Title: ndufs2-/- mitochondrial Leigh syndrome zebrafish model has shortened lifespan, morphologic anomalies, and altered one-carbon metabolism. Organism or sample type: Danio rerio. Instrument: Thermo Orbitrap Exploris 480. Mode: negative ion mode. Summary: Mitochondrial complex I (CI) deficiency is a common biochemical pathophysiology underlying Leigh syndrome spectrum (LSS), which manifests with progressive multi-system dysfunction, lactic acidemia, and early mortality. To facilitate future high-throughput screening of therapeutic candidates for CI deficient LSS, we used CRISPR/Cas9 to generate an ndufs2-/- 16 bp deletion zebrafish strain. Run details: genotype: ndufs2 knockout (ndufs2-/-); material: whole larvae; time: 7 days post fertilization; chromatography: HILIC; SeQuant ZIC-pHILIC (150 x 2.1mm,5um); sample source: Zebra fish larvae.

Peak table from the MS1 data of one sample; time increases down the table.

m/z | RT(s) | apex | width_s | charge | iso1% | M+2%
499.311 | 62 | 1.7e6 | 14 | 1 | 28 | -
330.175 | 62 | 1.5e6 | 14 | - | - | -
220.084 | 62 | 1.3e6 | 14 | - | - | -
424.217 | 62 | 1.3e6 | 16 | - | - | -
406.264 | 62 | 1.3e6 | 19 | - | - | -
555.274 | 62 | 1.3e6 | 16 | 1 | 44 | -
899.568 | 62 | 1.2e6 | 8 | 1 | 41 | -
739.513 | 62 | 1.1e6 | 16 | - | - | -
862.554 | 62 | 1.1e6 | 17 | - | - | -
784.516 | 62 | 1.1e6 | 21 | - | - | -
378.233 | 62 | 1.0e6 | 23 | - | - | -
724.990 | 62 | 1.0e6 | 18 | 2 | 89 | -
593.373 | 62 | 9.8e5 | 21 | 2 | 44 | -
723.499 | 62 | 9.6e5 | 19 | 1 | 44 | 93
344.191 | 62 | 9.5e5 | 17 | - | - | -
703.473 | 62 | 9.4e5 | 16 | 1 | 44 | -
92.726 | 62 | 9.0e5 | 20 | - | - | -
762.522 | 62 | 8.6e5 | 24 | - | - | -
320.191 | 62 | 8.6e5 | 14 | - | - | -
594.381 | 62 | 8.5e5 | 9 | - | - | -
720.471 | 62 | 8.4e5 | 23 | - | - | -
404.248 | 62 | 8.3e5 | 21 | - | - | -
529.322 | 62 | 8.3e5 | 20 | - | - | -
253.218 | 62 | 8.0e5 | 31 | - | - | -
813.550 | 62 | 8.0e5 | 26 | - | - | -
867.541 | 62 | 7.8e5 | 14 | 1 | 64 | -
334.207 | 62 | 7.4e5 | 16 | - | - | -
781.488 | 62 | 7.3e5 | 26 | - | - | -
746.527 | 62 | 7.2e5 | 36 | - | - | -
95.281 | 62 | 7.1e5 | 17 | - | - | -
721.483 | 62 | 7.0e5 | 30 | 1 | 45 | -
305.249 | 62 | 7.0e5 | 21 | - | - | -
732.484 | 62 | 6.8e5 | 21 | - | - | -
306.175 | 62 | 6.8e5 | 11 | - | - | -
97.947 | 62 | 6.8e5 | 17 | - | - | -
673.483 | 62 | 6.6e5 | 26 | - | - | -
101.173 | 62 | 6.5e5 | 16 | - | - | -
302.221 | 62 | 6.4e5 | 24 | - | - | -
739.006 | 62 | 6.0e5 | 29 | - | - | -
790.505 | 62 | 5.7e5 | 20 | - | - | -
898.555 | 62 | 5.7e5 | 13 | - | - | -
869.557 | 62 | 5.5e5 | 9 | - | - | -
92.949 | 62 | 5.2e5 | 21 | - | - | -
98.618 | 62 | 5.1e5 | 16 | - | - | -
283.259 | 62 | 5.1e5 | 17 | - | - | -
352.136 | 62 | 4.8e5 | 8 | - | - | -
923.568 | 62 | 4.7e5 | 9 | - | - | -
843.541 | 62 | 4.7e5 | 16 | - | - | -
905.521 | 62 | 4.2e5 | 14 | - | - | -
272.232 | 62 | 4.0e5 | 9 | - | - | -
735.983 | 62 | 3.9e5 | 21 | - | - | -
293.107 | 62 | 2.9e5 | 6 | - | - | -
156.895 | 62 | 2.9e5 | 9 | - | - | -
252.074 | 64 | 1.1e6 | 7 | - | - | -
269.213 | 64 | 1.1e6 | 26 | - | - | -
243.034 | 64 | 8.4e5 | 9 | - | - | -
98.395 | 64 | 6.5e5 | 20 | - | - | -
581.875 | 64 | 4.7e5 | 16 | - | - | -
450.233 | 64 | 3.3e5 | 11 | - | - | -
364.217 | 65 | 9.2e5 | 7 | - | - | -
281.144 | 65 | 8.9e5 | 11 | - | - | -
398.201 | 65 | 4.3e5 | 14 | - | - | -
327.192 | 65 | 3.9e5 | 9 | - | - | -
747.983 | 65 | 3.9e5 | 16 | - | - | -
102.010 | 65 | 3.4e5 | 34 | - | - | -
326.148 | 65 | 3.2e5 | 14 | - | - | -
344.154 | 66 | 1.6e6 | 23 | 1 | 29 | -
236.097 | 66 | 1.6e6 | 13 | - | - | -
290.144 | 66 | 9.8e5 | 14 | - | - | -
165.041 | 66 | 5.2e5 | 7 | - | - | -
418.228 | 66 | 4.6e5 | 16 | - | - | -
712.991 | 66 | 3.7e5 | 24 | - | - | -
135.020 | 66 | 3.6e5 | 41 | - | - | -
295.123 | 66 | 3.3e5 | 9 | - | - | -
195.103 | 66 | 3.0e5 | 9 | - | - | -
204.905 | 66 | 2.5e5 | 9 | - | - | -
271.229 | 68 | 1.5e6 | 24 | - | - | -
780.484 | 68 | 1.4e6 | 26 | - | - | -
362.201 | 68 | 1.3e6 | 17 | - | - | -
860.539 | 68 | 1.1e6 | 14 | - | - | -
374.201 | 68 | 1.1e6 | 17 | 1 | 27 | -
400.181 | 68 | 1.0e6 | 19 | - | - | -
297.244 | 68 | 1.0e6 | 31 | - | - | -
292.160 | 68 | 8.7e5 | 13 | - | - | -
304.160 | 68 | 8.4e5 | 9 | - | - | -
372.186 | 68 | 7.5e5 | 17 | - | - | -
581.373 | 68 | 6.7e5 | 26 | - | - | -
796.516 | 68 | 6.4e5 | 20 | - | - | -
895.572 | 68 | 6.4e5 | 17 | - | - | -
864.569 | 68 | 6.1e5 | 19 | - | - | -
468.244 | 68 | 6.0e5 | 23 | - | - | -
151.113 | 68 | 5.6e5 | 9 | - | - | -
592.366 | 68 | 5.2e5 | 16 | - | - | -
794.500 | 68 | 5.2e5 | 27 | - | - | -
738.501 | 68 | 4.8e5 | 23 | - | - | -
810.522 | 68 | 4.5e5 | 30 | - | - | -
160.893 | 68 | 4.1e5 | 23 | - | - | -
288.128 | 68 | 3.9e5 | 10 | - | - | -
213.187 | 68 | 3.4e5 | 7 | - | - | -
278.144 | 69 | 2.2e6 | 11 | 1 | 15 | -
